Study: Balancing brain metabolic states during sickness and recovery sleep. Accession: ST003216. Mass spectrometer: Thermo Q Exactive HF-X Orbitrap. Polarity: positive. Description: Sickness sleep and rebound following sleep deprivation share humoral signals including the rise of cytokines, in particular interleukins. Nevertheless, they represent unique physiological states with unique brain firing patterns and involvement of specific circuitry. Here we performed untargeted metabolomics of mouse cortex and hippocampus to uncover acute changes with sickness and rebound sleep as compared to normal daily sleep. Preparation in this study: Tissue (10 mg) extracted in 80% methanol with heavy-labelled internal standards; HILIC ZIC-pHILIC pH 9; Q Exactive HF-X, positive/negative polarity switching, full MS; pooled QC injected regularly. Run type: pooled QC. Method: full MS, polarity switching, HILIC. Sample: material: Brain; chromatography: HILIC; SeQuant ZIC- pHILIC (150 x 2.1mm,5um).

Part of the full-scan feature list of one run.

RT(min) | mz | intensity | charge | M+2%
16.00 | 647.8372 | 3.9e5 | - | -
16.00 | 758.8198 | 3.7e5 | - | -
16.00 | 643.8375 | 3.6e5 | - | -
16.00 | 764.7384 | 3.4e5 | - | -
16.00 | 685.8286 | 3.4e5 | - | -
16.00 | 497.8552 | 3.3e5 | - | -
16.00 | 720.7744 | 3.3e5 | - | -
16.00 | 822.7932 | 3.2e5 | - | -
16.00 | 360.8778 | 3.1e5 | - | -
16.00 | 782.7750 | 3.1e5 | - | -
16.00 | 747.8288 | 3.0e5 | - | -
16.00 | 804.7563 | 3.0e5 | - | -
16.00 | 806.7830 | 2.7e5 | - | -
16.00 | 811.8022 | 2.7e5 | - | -
16.00 | 605.7917 | 2.6e5 | - | -
16.00 | 906.7756 | 2.6e5 | - | -
16.00 | 126.0549 | 2.6e5 | - | -
16.00 | 519.8369 | 2.6e5 | - | -
16.00 | 528.8552 | 2.5e5 | - | -
16.02 | 282.9092 | 3.3e5 | - | -
16.02 | 780.8022 | 3.2e5 | - | -
16.04 | 78.9556 | 1.1e6 | - | -
16.06 | 128.9663 | 3.1e5 | - | -
16.08 | 84.9112 | 7.9e5 | - | -
16.08 | 674.7477 | 2.9e5 | - | -
16.10 | 462.8197 | 1.1e6 | - | -
16.10 | 502.8122 | 5.8e5 | - | -
16.10 | 568.7837 | 5.7e5 | - | -
16.10 | 86.9086 | 3.5e5 | - | -
16.12 | 184.9199 | 6.1e6 | - | -
16.12 | 250.8915 | 4.8e6 | - | -
16.12 | 290.8839 | 3.4e6 | - | -
16.12 | 356.8555 | 1.8e6 | - | -
16.12 | 396.8481 | 1.5e6 | - | -
16.12 | 312.8917 | 5.7e5 | - | -
16.12 | 334.8735 | 5.7e5 | - | -
16.12 | 342.8470 | 5.5e5 | - | -
16.12 | 408.8187 | 5.1e5 | - | -
16.12 | 440.8380 | 3.8e5 | - | -
16.12 | 186.9180 | 3.6e5 | - | -
16.12 | 224.9122 | 3.6e5 | - | -
16.12 | 542.8566 | 3.5e5 | - | -
16.12 | 448.8111 | 3.3e5 | - | -
16.12 | 374.8920 | 3.0e5 | - | -
16.12 | 268.9020 | 3.0e5 | - | -
16.12 | 252.8896 | 2.9e5 | - | -
16.12 | 396.8739 | 2.7e5 | - | -
16.13 | 79.9896 | 1.7e6 | - | -
16.13 | 280.8726 | 1.6e6 | - | -
16.13 | 372.8295 | 1.2e6 | - | -
16.13 | 302.8545 | 9.8e5 | - | -
16.13 | 412.8220 | 9.4e5 | - | -
16.13 | 478.7937 | 6.0e5 | - | -
16.13 | 290.9097 | 5.0e5 | - | -
16.13 | 228.9097 | 3.6e5 | - | -
16.13 | 424.7925 | 3.6e5 | - | -
16.15 | 236.9089 | 3.9e6 | - | -
16.15 | 266.8654 | 3.5e6 | - | -
16.15 | 258.8908 | 2.3e6 | - | -
16.15 | 306.8578 | 1.9e6 | - | -
16.15 | 388.8033 | 1.0e6 | - | -
16.15 | 428.7960 | 6.4e5 | - | -
16.15 | 318.8284 | 5.4e5 | - | -
16.15 | 494.7676 | 5.1e5 | - | -
16.15 | 358.8210 | 4.9e5 | - | -
16.15 | 268.8635 | 4.4e5 | - | -
16.15 | 328.8656 | 3.7e5 | - | -
16.15 | 350.8476 | 3.6e5 | - | -
16.17 | 200.8938 | 4.1e6 | - | -
16.17 | 282.8393 | 3.1e6 | - | -
16.17 | 322.8317 | 1.6e6 | - | -
16.17 | 296.8465 | 1.1e6 | - | -
16.17 | 122.9455 | 1.0e6 | - | -
16.17 | 404.7773 | 8.2e5 | - | -
16.17 | 80.9538 | 7.8e5 | - | -
16.17 | 284.8374 | 5.4e5 | - | -
16.17 | 202.8919 | 5.2e5 | - | -
16.17 | 444.7700 | 4.8e5 | - | -
16.17 | 334.8023 | 4.4e5 | - | -
16.17 | 344.8395 | 4.1e5 | - | -
16.17 | 306.8837 | 3.7e5 | - | -
16.17 | 526.7156 | 3.7e5 | - | -
16.17 | 374.7948 | 3.4e5 | - | -
16.17 | 366.8215 | 3.0e5 | - | -
16.17 | 244.8835 | 3.0e5 | - | -
16.17 | 590.7786 | 2.8e5 | - | -
16.17 | 324.8300 | 2.8e5 | - | -
16.19 | 274.8646 | 1.9e6 | - | -
16.19 | 338.8056 | 1.1e6 | - | -
16.19 | 460.7434 | 3.9e5 | - | -
16.19 | 542.6893 | 3.3e5 | - | -
16.19 | 606.7523 | 3.1e5 | - | -
16.19 | 94.9366 | 2.6e5 | - | -
16.21 | 216.8677 | 3.7e6 | - | -
16.21 | 420.7511 | 7.2e5 | - | -
16.21 | 218.8658 | 6.9e5 | - | -
16.21 | 360.8134 | 5.0e5 | - | -
16.21 | 260.8574 | 4.6e5 | - | -
16.21 | 476.7180 | 3.3e5 | - | -
16.21 | 382.7953 | 3.2e5 | - | -
16.21 | 558.6630 | 3.1e5 | - | -
16.23 | 298.8132 | 3.6e6 | - | -
16.23 | 124.0968 | 2.1e6 | - | -
16.23 | 354.7795 | 1.2e6 | - | -
16.23 | 300.8113 | 1.0e6 | - | -
16.23 | 322.8576 | 7.9e5 | - | -
16.23 | 398.7693 | 5.6e5 | - | -
16.23 | 622.7261 | 4.7e5 | - | -
16.23 | 422.8138 | 3.4e5 | - | -
16.23 | 560.7258 | 2.7e5 | - | -
16.23 | 178.8788 | 2.6e5 | - | -
16.25 | 436.7251 | 8.9e5 | - | -
16.25 | 356.7776 | 4.4e5 | - | -
16.25 | 176.8704 | 4.4e5 | - | -
16.25 | 438.7233 | 3.9e5 | - | -
16.25 | 492.6916 | 3.4e5 | - | -
16.25 | 160.9038 | 3.2e5 | - | -
16.25 | 460.7696 | 2.9e5 | - | -
16.25 | 574.6372 | 2.8e5 | - | -
16.27 | 79.9897 | 4.8e6 | - | -
16.27 | 135.1015 | 2.5e6 | - | -
16.27 | 140.9175 | 9.8e5 | - | -
16.27 | 251.0540 | 5.7e5 | - | -
16.27 | 81.9878 | 4.9e5 | - | -
16.27 | 198.9227 | 4.7e5 | - | -
16.28 | 314.7870 | 6.0e6 | 1 | 34
16.28 | 232.8416 | 3.4e6 | - | -
16.28 | 338.8316 | 2.9e6 | 1 | 25
16.28 | 276.8313 | 1.5e6 | - | -
16.28 | 376.7874 | 1.5e6 | - | -
16.28 | 143.1067 | 1.4e6 | - | -
16.28 | 438.7877 | 1.2e6 | - | -
16.28 | 238.8755 | 1.1e6 | - | -
16.28 | 180.8715 | 1.0e6 | - | -
16.28 | 234.8397 | 9.1e5 | - | -
16.28 | 414.7432 | 7.8e5 | - | -
16.28 | 538.7439 | 5.7e5 | - | -
16.28 | 514.6995 | 4.7e5 | - | -
16.28 | 278.8295 | 4.6e5 | - | -
16.28 | 478.7415 | 3.2e5 | - | -
16.28 | 240.8736 | 2.9e5 | - | -
16.28 | 510.6638 | 2.9e5 | - | -
16.28 | 540.7420 | 2.8e5 | - | -
16.28 | 516.6977 | 2.7e5 | - | -
16.30 | 370.7535 | 2.2e6 | - | -
16.30 | 638.7000 | 1.1e6 | 1 | 54
16.30 | 476.7436 | 7.9e5 | - | -
16.30 | 592.6092 | 3.7e5 | - | -
16.30 | 98.9258 | 3.7e5 | - | -
16.30 | 738.6563 | 3.3e5 | - | -
16.30 | 416.7412 | 3.2e5 | - | -
16.30 | 318.7833 | 2.7e5 | - | -
16.32 | 452.6990 | 1.4e6 | - | -
16.32 | 372.7516 | 9.4e5 | - | -
16.32 | 576.6999 | 5.9e5 | - | -
16.32 | 590.6110 | 5.4e5 | - | -
16.32 | 676.6559 | 5.1e5 | 1 | 68
16.32 | 232.0402 | 5.0e5 | - | -
16.32 | 378.7855 | 4.9e5 | - | -
16.32 | 440.7857 | 4.4e5 | - | -
16.32 | 252.0493 | 4.4e5 | - | -
16.32 | 504.6623 | 3.6e5 | - | -
16.32 | 552.6553 | 3.4e5 | - | -
16.32 | 614.6556 | 3.3e5 | - | -
16.32 | 776.6115 | 3.1e5 | - | -
16.34 | 78.9556 | 1.6e6 | - | -
16.34 | 243.9805 | 9.9e5 | - | -
16.34 | 454.6971 | 7.0e5 | - | -
16.34 | 508.6659 | 4.7e5 | - | -
16.34 | 176.8937 | 4.4e5 | - | -
16.36 | 254.8808 | 9.5e5 | - | -
16.36 | 554.6531 | 2.6e5 | - | -
16.38 | 422.7165 | 4.9e5 | - | -
16.38 | 368.7483 | 3.5e5 | - | -
16.38 | 466.7064 | 3.3e5 | - | -
16.38 | 690.6631 | 3.1e5 | - | -
16.38 | 428.7505 | 2.8e5 | - | -
16.38 | 628.6628 | 2.8e5 | 1 | -
16.38 | 176.8572 | 2.7e5 | - | -
16.38 | 176.9663 | 2.6e5 | - | -
16.40 | 590.7072 | 3.7e5 | - | -
16.42 | 328.7944 | 2.1e6 | - | -
16.42 | 366.7502 | 9.7e5 | - | -
16.42 | 490.7509 | 6.8e5 | - | -
16.42 | 492.7488 | 2.6e5 | - | -
16.43 | 290.8386 | 4.2e6 | - | -
16.43 | 292.8366 | 8.0e5 | - | -
16.43 | 390.7946 | 8.0e5 | - | -
16.43 | 330.7924 | 6.3e5 | - | -
16.43 | 406.7427 | 3.5e5 | - | -
16.45 | 544.7122 | 3.2e5 | - | -
16.47 | 542.7142 | 9.7e5 | - | -
16.47 | 350.7763 | 5.5e5 | - | -
16.47 | 506.7562 | 4.0e5 | - | -
16.47 | 642.6702 | 3.9e5 | - | -
16.49 | 466.8025 | 1.9e6 | - | -
16.49 | 122.0811 | 1.7e6 | - | -
16.49 | 504.7582 | 1.3e6 | - | -
16.49 | 312.8205 | 1.0e6 | - | -
16.49 | 718.6779 | 3.7e5 | - | -
16.49 | 468.8002 | 3.5e5 | - | -
16.49 | 756.6336 | 3.1e5 | - | -
16.51 | 274.8647 | 1.8e6 | - | -
16.51 | 488.7842 | 9.0e5 | - | -
16.51 | 526.7401 | 6.8e5 | - | -
16.51 | 680.7221 | 5.7e5 | - | -
16.51 | 664.7482 | 5.5e5 | - | -
16.51 | 702.7040 | 3.8e5 | - | -
16.51 | 740.6602 | 3.3e5 | - | -
16.51 | 778.6160 | 2.6e5 | - | -
16.53 | 428.8465 | 3.1e6 | - | -
16.53 | 450.8284 | 1.4e6 | - | -
16.53 | 642.7662 | 8.3e5 | - | -
16.53 | 296.8467 | 4.2e5 | - | -
16.53 | 176.9662 | 3.8e5 | - | -
16.53 | 277.0946 | 3.6e5 | - | -
16.53 | 430.8443 | 3.5e5 | - | -
16.53 | 818.7300 | 2.6e5 | - | -
16.55 | 176.9515 | 4.1e5 | - | -
16.55 | 648.7743 | 3.0e5 | - | -
16.55 | 840.7119 | 2.7e5 | - | -
16.57 | 236.9089 | 2.8e6 | - | -
16.57 | 114.0662 | 2.4e6 | - | -
16.57 | 604.8104 | 1.0e6 | - | -
16.57 | 626.7922 | 8.6e5 | - | -
16.57 | 258.8908 | 4.2e5 | - | -
16.57 | 472.8103 | 3.7e5 | - | -
16.57 | 802.7564 | 3.6e5 | - | -
16.59 | 390.8905 | 2.8e6 | - | -
16.59 | 412.8724 | 2.4e6 | - | -
16.59 | 434.8544 | 6.0e5 | - | -
16.59 | 764.8006 | 5.5e5 | - | -
16.59 | 610.8182 | 5.0e5 | - | -
16.59 | 780.7740 | 4.0e5 | - | -
16.59 | 212.0886 | 3.0e5 | - | -
16.60 | 158.9607 | 1.6e6 | - | -
16.60 | 588.8362 | 1.4e6 | - | -
16.60 | 566.8544 | 1.3e6 | - | -
16.62 | 104.0705 | 5.8e6 | - | -
16.62 | 122.0811 | 3.3e6 | - | -
16.62 | 135.1015 | 2.9e6 | - | -
16.62 | 124.0968 | 2.6e6 | - | -
16.62 | 132.1018 | 2.4e6 | - | -
16.62 | 86.0600 | 1.3e6 | - | -
16.62 | 176.9889 | 4.0e5 | - | -
16.64 | 786.7826 | 2.8e5 | - | -
16.68 | 234.0770 | 2.7e5 | - | -
16.70 | 194.0845 | 4.4e6 | - | -
16.70 | 122.0811 | 2.9e6 | - | -
16.70 | 132.1018 | 2.4e6 | - | -
16.70 | 396.8986 | 1.1e6 | - | -
16.70 | 220.9350 | 1.1e6 | - | -
16.70 | 742.8180 | 7.9e5 | - | -
16.74 | 748.8276 | 4.1e5 | - | -
16.77 | 118.0862 | 5.7e6 | - | -
16.81 | 176.9664 | 6.1e5 | - | -
16.81 | 212.0890 | 4.6e5 | - | -
16.81 | 147.0764 | 2.8e5 | - | -
16.83 | 572.8624 | 9.0e5 | - | -
16.85 | 194.0020 | 2.7e5 | - | -
16.87 | 374.9167 | 4.9e6 | - | -
16.87 | 550.8805 | 2.7e6 | - | -
16.87 | 135.1015 | 2.5e6 | - | -
16.87 | 726.8456 | 1.1e6 | - | -
16.96 | 212.0902 | 3.9e5 | - | -
16.96 | 352.9244 | 2.8e5 | - | -
16.96 | 104.1069 | 2.6e5 | - | -
16.98 | 194.0845 | 4.3e6 | - | -
16.98 | 217.9977 | 3.4e6 | - | -
16.98 | 135.1015 | 2.6e6 | - | -
16.98 | 132.1019 | 2.3e6 | - | -
16.98 | 195.1227 | 2.8e5 | - | -
17.02 | 114.0662 | 2.2e6 | - | -
17.06 | 86.0600 | 1.2e6 | - | -
17.13 | 104.0706 | 4.4e6 | - | -
17.13 | 176.9511 | 5.1e5 | - | -
17.15 | 194.0030 | 3.0e5 | - | -
17.17 | 135.1015 | 2.5e6 | - | -
17.19 | 280.9934 | 6.3e5 | 1 | -
17.19 | 352.9219 | 3.1e5 | - | -
17.22 | 308.0907 | 7.6e5 | - | -
17.24 | 115.0753 | 1.1e6 | - | -
17.24 | 574.8261 | 3.8e5 | - | -
17.26 | 98.9841 | 1.2e6 | - | -
17.26 | 176.9901 | 6.8e5 | - | -
17.28 | 176.9667 | 7.4e5 | - | -
17.28 | 212.0892 | 4.7e5 | - | -
17.28 | 352.9226 | 3.0e5 | - | -
17.28 | 148.0604 | 2.7e5 | - | -
17.30 | 193.9929 | 2.8e5 | - | -
17.34 | 135.1015 | 2.6e6 | - | -
17.34 | 124.0968 | 2.1e6 | - | -
17.34 | 176.9534 | 4.5e5 | - | -
17.36 | 104.0706 | 4.9e6 | 1 | -
17.36 | 122.0811 | 2.7e6 | - | -
17.36 | 132.1019 | 2.4e6 | - | -
17.37 | 194.0845 | 5.2e6 | - | -
17.37 | 217.9977 | 3.6e6 | - | -
17.37 | 212.1193 | 4.1e5 | - | -
17.37 | 212.0689 | 3.6e5 | - | -
17.39 | 199.9871 | 1.1e6 | - | -
17.41 | 352.9475 | 3.2e5 | - | -
17.45 | 196.0020 | 4.3e5 | - | -
17.47 | 98.9842 | 1.1e6 | - | -
17.51 | 212.0894 | 4.6e5 | - | -
17.51 | 352.9230 | 3.2e5 | - | -
17.53 | 132.1019 | 2.2e6 | - | -
17.53 | 176.9898 | 6.5e5 | - | -
17.54 | 193.9766 | 2.6e5 | - | -
17.56 | 177.9745 | 1.0e6 | - | -
17.58 | 353.9381 | 1.1e6 | - | -
17.58 | 213.0947 | 3.8e5 | - | -
17.58 | 902.8097 | 3.6e5 | - | -
17.58 | 352.9473 | 3.5e5 | - | -
17.58 | 194.0030 | 2.9e5 | - | -
17.60 | 212.1010 | 5.2e5 | - | -
17.62 | 132.1019 | 2.2e6 | - | -
17.64 | 176.9669 | 6.5e5 | - | -
17.66 | 392.9146 | 2.6e5 | - | -
17.68 | 132.1019 | 2.0e6 | - | -
17.71 | 135.1015 | 2.7e6 | - | -
17.73 | 220.1820 | 4.1e5 | - | -
17.75 | 750.7880 | 2.6e5 | - | -
17.79 | 104.0705 | 4.3e6 | - | -
17.79 | 122.0811 | 2.7e6 | - | -
17.79 | 132.1019 | 2.2e6 | - | -
17.79 | 98.9841 | 1.2e6 | - | -
17.86 | 122.0811 | 2.3e6 | - | -
17.88 | 352.9871 | 2.5e5 | - | -
17.90 | 98.9841 | 1.0e6 | - | -
17.90 | 352.9227 | 3.4e5 | - | -
17.94 | 135.1015 | 2.8e6 | - | -
17.94 | 122.0811 | 2.8e6 | - | -
17.94 | 124.0869 | 7.7e5 | - | -
17.96 | 195.1227 | 2.9e5 | - | -
17.98 | 374.9044 | 4.0e5 | - | -
17.99 | 114.0662 | 2.4e6 | - | -
18.01 | 213.0983 | 5.2e6 | - | -
18.01 | 171.1128 | 3.6e6 | - | -
18.01 | 158.9607 | 3.3e6 | - | -
18.01 | 124.0968 | 2.5e6 | - | -
18.01 | 136.0216 | 1.5e6 | - | -
18.01 | 904.7712 | 4.3e5 | - | -
18.01 | 212.0707 | 4.1e5 | - | -
18.01 | 119.0855 | 3.8e5 | - | -
18.01 | 352.9225 | 3.5e5 | - | -
18.03 | 132.1019 | 2.4e6 | - | -
18.07 | 728.8057 | 6.3e5 | - | -
18.11 | 114.0662 | 2.3e6 | - | -
18.11 | 97.0648 | 3.3e5 | - | -
18.11 | 193.9927 | 3.0e5 | - | -
18.13 | 176.9668 | 7.8e5 | - | -
18.16 | 194.0191 | 2.7e5 | - | -
18.18 | 176.9899 | 6.5e5 | - | -
18.18 | 176.9749 | 5.7e5 | - | -
18.18 | 212.0998 | 4.2e5 | - | -
18.20 | 904.7843 | 2.9e5 | - | -
18.20 | 212.1029 | 2.5e5 | - | -
18.24 | 550.8681 | 7.5e5 | - | -
18.24 | 212.0892 | 5.4e5 | - | -
18.24 | 195.0011 | 3.8e5 | - | -
18.24 | 176.9509 | 3.7e5 | - | -
18.26 | 194.0845 | 4.8e6 | - | -
18.26 | 122.0811 | 2.5e6 | - | -
18.26 | 352.9222 | 3.8e5 | - | -
18.26 | 530.9029 | 3.2e5 | - | -
18.30 | 132.1019 | 2.0e6 | - | -
18.30 | 176.9673 | 8.4e5 | - | -
18.30 | 88.2322 | 4.4e5 | - | -
18.31 | 354.9390 | 1.1e6 | - | -
18.31 | 536.8844 | 5.3e5 | - | -
18.31 | 88.2331 | 3.3e5 | - | -
18.33 | 98.9841 | 1.1e6 | - | -
18.33 | 214.0991 | 4.3e5 | - | -
18.35 | 104.0706 | 6.1e6 | - | -
18.35 | 135.1015 | 3.1e6 | - | -
18.35 | 124.0968 | 2.8e6 | 1 | -
18.35 | 132.1019 | 2.4e6 | - | -
18.35 | 86.0600 | 1.3e6 | - | -
18.35 | 74.0600 | 6.7e5 | - | -
18.35 | 212.0893 | 4.4e5 | - | -
18.35 | 176.9783 | 3.1e5 | - | -
18.39 | 122.0811 | 2.5e6 | - | -
18.39 | 394.8910 | 9.0e5 | - | -
18.41 | 176.9736 | 1.3e6 | - | -
18.41 | 176.9768 | 5.4e5 | - | -
18.41 | 195.0878 | 4.2e5 | - | -
18.43 | 217.9977 | 3.1e6 | - | -
18.43 | 704.8623 | 2.3e6 | - | -
18.43 | 369.9614 | 9.2e5 | - | -
18.43 | 880.8262 | 8.6e5 | - | -
18.43 | 132.0767 | 2.9e5 | - | -
18.43 | 415.9307 | 2.8e5 | - | -
18.43 | 195.1227 | 2.5e5 | - | -
18.45 | 132.1019 | 2.3e6 | - | -
18.45 | 193.9926 | 2.9e5 | - | -
18.46 | 194.0041 | 2.6e5 | - | -
18.48 | 114.0662 | 2.0e6 | - | -
18.50 | 352.9226 | 3.9e5 | - | -
18.50 | 176.9883 | 2.7e5 | - | -
